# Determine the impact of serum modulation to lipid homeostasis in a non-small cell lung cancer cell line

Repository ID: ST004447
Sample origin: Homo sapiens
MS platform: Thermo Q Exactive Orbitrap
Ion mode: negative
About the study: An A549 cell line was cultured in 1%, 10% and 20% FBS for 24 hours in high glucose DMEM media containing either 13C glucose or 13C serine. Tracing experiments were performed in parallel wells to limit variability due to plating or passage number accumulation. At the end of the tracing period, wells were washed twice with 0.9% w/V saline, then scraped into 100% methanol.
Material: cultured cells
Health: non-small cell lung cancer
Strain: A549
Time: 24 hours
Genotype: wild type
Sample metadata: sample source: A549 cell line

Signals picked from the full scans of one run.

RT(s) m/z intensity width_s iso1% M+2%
75 258.901 3.1e5 37 2 -
76 200.859 3.1e5 37 - -
102 703.137 4.4e5 8 26 -
102 639.123 4.3e5 9 20 -
102 881.130 4.3e5 7 34 7
102 945.145 4.0e5 7 37 10
102 959.192 3.8e5 8 - -
102 1073.172 3.7e5 7 43 15
102 817.117 3.5e5 7 34 -
102 1137.185 3.3e5 7 50 15
102 831.164 4.4e5 8 - -
102 1009.158 3.9e5 8 52 13
102 575.110 3.5e5 13 19 -
102 1023.205 3.3e5 8 32 -
103 743.169 5.7e5 12 28 -
103 807.183 5.3e5 11 29 8
103 985.176 5.0e5 11 42 9
103 615.142 4.9e5 14 22 -
103 921.162 4.9e5 11 45 7
103 767.151 4.4e5 9 25 -
103 895.178 4.2e5 7 29 -
103 857.149 4.0e5 11 40 -
103 551.128 3.8e5 13 19 -
104 679.156 5.2e5 14 24 -
104 1049.190 4.9e5 10 46 11
104 1113.204 4.7e5 10 44 16
104 871.197 4.6e5 12 35 9
104 1177.217 4.2e5 11 49 -
104 935.210 3.5e5 12 34 9
104 999.224 3.4e5 10 39 12
104 793.135 3.4e5 10 35 -
104 910.097 3.1e5 16 39 -
104 1063.237 3.0e5 10 36 12
105 815.137 1.6e6 15 35 8
105 974.111 3.8e5 16 - -
106 637.144 4.2e6 14 20 2
106 701.158 4.0e6 15 24 3
106 765.172 3.7e6 15 25 -
106 573.130 3.1e6 14 19 -
106 943.165 2.2e6 15 40 9
